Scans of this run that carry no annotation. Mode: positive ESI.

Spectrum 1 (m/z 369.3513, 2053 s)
mz: 243.1048, 161.0691, 233.1832, 135.0164, 147.1050, 203.1156, 259.1978, 287.1639, 189.0638, 257.0580, 327.1436, 175.0195, 229.1855, 328.0725, 149.0587, 281.1097, 273.3188, 215.1400
Rel. Int.: 100.0, 72.4, 71.4, 65.7, 57.1, 55.8, 55.7, 53.0, 51.9, 49.5, 48.4, 41.1, 40.7, 37.9, 35.4, 31.7, 27.7, 27.4

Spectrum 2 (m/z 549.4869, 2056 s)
mz: 237.1885, 313.2256, 461.0170, 480.5880, 149.0038, 265.3308, 532.1373, 135.1384, 530.9091, 239.2704, 513.9532, 295.1819, 531.5065, 136.1330, 285.2385, 269.3207, 249.0457, 181.0467
Rel. Int.: 100.0, 89.0, 34.3, 33.2, 22.7, 18.0, 15.2, 14.4, 11.3, 10.2, 10.1, 9.7, 9.1, 7.2, 6.9, 6.5, 6.4, 5.7

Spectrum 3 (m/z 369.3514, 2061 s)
mz: 243.2565, 135.0660, 161.0744, 326.9873, 287.2880, 189.1398, 233.2046, 259.2594, 257.2432, 328.0617, 281.0899, 147.1449, 203.1417, 215.1870, 175.1217, 273.2505, 219.0782, 229.2233
Rel. Int.: 100.0, 79.3, 76.8, 75.4, 74.1, 67.6, 64.9, 63.9, 62.9, 58.3, 55.9, 52.4, 51.0, 48.8, 48.8, 34.4, 32.7, 32.6

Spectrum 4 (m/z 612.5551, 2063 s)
mz: 357.0681, 313.1917, 355.0606, 595.2045, 577.4827, 339.2419, 356.1136, 451.3203, 437.4005, 372.9335, 594.4609, 281.0092, 543.7562, 578.8110, 341.1679, 565.9037
Rel. Int.: 100.0, 90.0, 70.8, 63.3, 62.6, 55.8, 33.6, 13.2, 12.0, 11.0, 8.6, 8.4, 7.8, 5.8, 5.6, 4.4

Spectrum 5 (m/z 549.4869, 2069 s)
mz: 237.2580, 265.2914, 313.1865, 239.1831, 480.9195, 531.6575, 530.8149, 391.3084, 503.8189, 504.3812, 135.0932, 502.5950, 149.0456, 321.2265, 475.1270, 491.6803, 151.0512, 173.0533
Rel. Int.: 100.0, 97.0, 72.7, 41.9, 35.3, 32.9, 18.1, 17.5, 16.2, 14.1, 11.1, 10.1, 9.7, 9.5, 9.5, 9.4, 9.2, 9.2

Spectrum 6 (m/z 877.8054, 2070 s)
mz: 578.4734, 604.5562, 577.4719, 860.6730, 603.4119
Rel. Int.: 100.0, 64.6, 50.9, 29.7, 26.2

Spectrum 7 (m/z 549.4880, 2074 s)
mz: 237.1892, 313.2977, 265.2294, 219.1855, 149.1781, 135.1150, 480.9797, 211.1380, 335.0858, 238.9235, 488.7727, 162.9526, 531.1394, 400.8622, 507.8691, 386.6898, 341.3149, 150.9585
Rel. Int.: 100.0, 85.9, 51.5, 37.6, 27.1, 23.4, 20.3, 19.3, 15.4, 14.7, 13.1, 9.9, 9.4, 9.0, 8.8, 8.2, 7.0, 6.8

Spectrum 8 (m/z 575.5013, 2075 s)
mz: 313.3257, 263.1655, 339.2303, 265.2876, 237.1903, 319.3028, 149.0839, 245.2821, 239.1433, 501.5353, 311.2102, 135.1026, 301.3669, 199.0414, 293.1349, 556.8941, 217.2722, 297.3633
Rel. Int.: 100.0, 91.9, 91.8, 67.4, 62.4, 55.0, 42.0, 39.4, 31.2, 26.8, 25.8, 18.5, 16.5, 15.7, 14.3, 11.6, 9.8, 9.2

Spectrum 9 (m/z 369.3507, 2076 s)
mz: 243.2331, 233.1999, 135.0911, 161.0312, 327.1831, 147.0818, 287.1318, 203.1505, 259.2457, 188.9992, 280.9506, 175.0831, 215.2091, 149.1446, 257.2679, 328.1104, 229.2277, 219.2405
Rel. Int.: 100.0, 69.6, 66.8, 64.4, 60.4, 58.2, 57.6, 54.2, 53.0, 52.5, 48.3, 42.7, 42.6, 42.0, 38.5, 34.4, 32.9, 26.4

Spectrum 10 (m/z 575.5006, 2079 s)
mz: 319.2792, 339.2774, 313.3514, 265.1575, 501.5662, 263.2803, 245.1882, 149.1243, 247.2037, 162.9651, 135.0921, 508.0473, 301.3323, 239.1538, 177.0844, 506.5038, 132.9603, 507.0104
Rel. Int.: 100.0, 98.6, 92.3, 64.3, 50.6, 49.8, 38.5, 36.3, 32.7, 26.4, 20.3, 18.6, 15.5, 15.4, 13.6, 13.5, 13.5, 13.2

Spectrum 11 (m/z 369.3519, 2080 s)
mz: 243.1186, 135.0040, 146.9964, 233.1507, 161.0808, 280.9982, 287.2910, 259.2599, 203.1856, 257.2125, 189.1662, 327.0797, 328.0206, 215.2251, 217.2520, 149.1484, 175.1207, 247.2652
Rel. Int.: 100.0, 77.5, 71.5, 69.1, 65.1, 58.2, 56.0, 54.7, 54.6, 50.4, 46.9, 42.7, 36.9, 36.4, 31.6, 28.9, 28.1, 27.8

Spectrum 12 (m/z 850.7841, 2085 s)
mz: 577.4775, 551.4493, 576.4545, 578.4129
Rel. Int.: 100.0, 45.9, 13.1, 4.6

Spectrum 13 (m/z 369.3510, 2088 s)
mz: 243.1105, 135.0564, 327.9948, 257.0914, 147.0274, 161.0586, 233.2158, 287.2634, 259.2532, 189.1934, 215.2125, 203.1522, 175.1165, 281.0410, 327.0645, 273.2675, 229.1719, 149.0962
Rel. Int.: 100.0, 90.7, 74.3, 72.2, 71.8, 65.2, 62.8, 56.5, 56.5, 55.4, 55.3, 51.5, 49.3, 40.8, 38.2, 36.3, 35.8, 29.6

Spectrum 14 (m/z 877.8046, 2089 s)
mz: 578.4875, 577.4750, 604.5182, 603.4301, 860.6774
Rel. Int.: 100.0, 49.0, 46.5, 27.9, 25.5

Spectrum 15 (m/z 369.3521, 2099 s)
mz: 243.1455, 161.0332, 259.2665, 287.2520, 135.1266, 281.0897, 327.1004, 189.2056, 203.0843, 257.1878, 233.2012, 147.0008, 175.1669, 149.1412, 215.2097, 328.0573, 273.2094, 229.1481
Rel. Int.: 100.0, 74.6, 71.6, 71.2, 67.6, 66.9, 61.5, 58.6, 57.4, 57.1, 57.0, 53.7, 47.3, 38.5, 35.8, 32.8, 29.3, 27.7

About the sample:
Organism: Mus musculus
Instrument: LTQ-FT Thermo Scientific
Treatment: fed normal chow diet
Material: hepatocyte lipid droplets
Method: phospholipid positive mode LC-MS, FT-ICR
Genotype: wild type
Data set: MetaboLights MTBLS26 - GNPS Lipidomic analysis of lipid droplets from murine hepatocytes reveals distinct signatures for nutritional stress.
